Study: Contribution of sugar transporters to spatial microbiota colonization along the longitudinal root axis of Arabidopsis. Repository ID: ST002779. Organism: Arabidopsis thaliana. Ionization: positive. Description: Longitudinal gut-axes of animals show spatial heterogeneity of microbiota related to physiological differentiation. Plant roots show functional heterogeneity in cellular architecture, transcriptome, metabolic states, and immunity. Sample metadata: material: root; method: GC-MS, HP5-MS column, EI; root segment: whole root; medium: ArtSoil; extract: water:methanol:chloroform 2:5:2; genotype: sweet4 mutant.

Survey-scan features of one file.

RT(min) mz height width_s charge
11.26 147.1 3.0e5 4 1
11.27 156.1 1.5e6 2 1
11.27 258.1 1.7e5 2 1
11.27 230.1 1.3e5 2 1
11.28 84.1 8.6e4 2 1
11.33 174.1 8.5e5 2 1
11.33 147.1 3.0e5 2 1
11.33 304.1 2.7e5 2 1
11.33 73.1 1.8e5 2 1
11.33 86.0 5.3e4 2 1
11.33 246.1 4.1e4 2 1
11.33 216.1 4.0e4 2 1
11.33 143.0 3.6e4 2 -
11.33 100.0 3.3e4 2 -
11.33 172.1 2.9e4 2 -
11.33 142.1 2.8e4 2 -
11.39 173.1 5.9e4 2 -
11.39 97.1 4.2e4 2 1
11.39 117.0 2.9e4 2 1
11.39 155.1 5.4e4 3 -
11.40 314.1 5.6e4 2 1
11.46 263.2 1.9e5 2 1
11.46 278.2 3.2e4 2 1
11.60 220.1 2.9e4 2 -
11.80 148.1 2.1e5 2 -
11.80 174.1 9.1e4 2 1
11.93 73.1 1.2e5 2 -
11.93 159.1 1.0e5 2 1
11.93 116.0 4.2e4 2 -
11.93 130.0 3.0e4 2 -
11.93 117.0 3.8e4 2 -
11.94 306.1 4.1e4 2 1
11.94 205.1 3.4e4 2 1
12.04 239.0 3.3e4 1 1
12.04 342.1 4.6e4 1 1
12.13 142.1 3.0e4 2 -
12.18 73.1 2.4e5 2 1
12.18 128.1 1.8e5 2 -
12.18 84.0 5.2e4 2 1
12.18 129.1 4.3e4 2 -
12.18 149.0 3.8e4 3 1
12.18 246.1 9.8e5 2 1
12.18 156.1 1.2e5 2 1
12.18 230.1 9.7e4 2 1
12.18 348.2 7.6e4 2 1
12.18 218.1 4.3e4 2 -
12.18 100.1 3.5e4 2 -
12.18 363.2 3.4e4 2 1
12.18 204.1 3.1e4 2 1
12.18 133.0 3.0e4 2 -
12.27 192.1 6.3e4 2 1
12.28 218.1 9.8e4 2 1
12.28 69.0 3.5e4 3 -
12.28 96.1 1.3e5 2 -
12.28 61.0 8.3e4 2 -
12.28 138.1 5.2e4 2 1
12.28 185.1 4.8e4 2 1
12.28 110.1 4.1e4 2 1
12.28 83.1 3.0e4 2 -
12.33 73.1 9.0e4 3 -
12.33 188.1 7.6e4 2 1
12.33 216.1 3.3e4 2 -
12.50 355.1 4.2e4 2 1
12.67 231.1 5.2e5 2 1
12.67 116.1 4.9e5 2 -
12.67 73.1 4.8e5 2 -
12.67 132.1 2.7e5 2 -
12.67 188.1 2.6e5 2 1
12.67 141.1 1.7e5 2 1
12.67 75.0 1.2e5 2 1
12.67 218.1 1.1e5 2 1
12.67 131.0 9.3e4 2 -
12.67 117.1 8.7e4 2 -
12.67 202.1 8.4e4 2 -
12.67 258.1 7.9e4 2 1
12.67 100.0 7.5e4 2 -
12.67 159.1 6.4e4 2 1
12.67 74.1 6.2e4 2 -
12.67 133.0 5.9e4 2 -
12.67 333.1 4.4e4 2 1
12.67 115.1 3.7e4 2 -
12.67 215.1 3.5e4 2 -
12.67 243.1 2.9e4 2 -
12.67 130.0 2.8e4 2 -
12.67 348.2 3.7e4 2 1
12.67 213.1 3.5e4 2 -
12.82 103.0 2.9e4 2 1
12.82 217.1 3.1e4 2 -
12.86 173.1 1.5e5 2 1
12.86 156.1 9.9e4 2 -
12.86 155.1 7.6e4 2 -
12.86 131.0 3.1e4 2 -
12.90 268.1 6.1e4 2 1
12.90 85.1 3.0e4 2 -
12.90 199.1 2.5e5 1 1
12.90 73.1 1.2e5 3 -
12.90 128.1 5.4e4 2 -
12.90 116.1 5.0e4 2 -
12.91 277.2 2.9e4 2 1
12.97 84.1 6.9e4 2 -
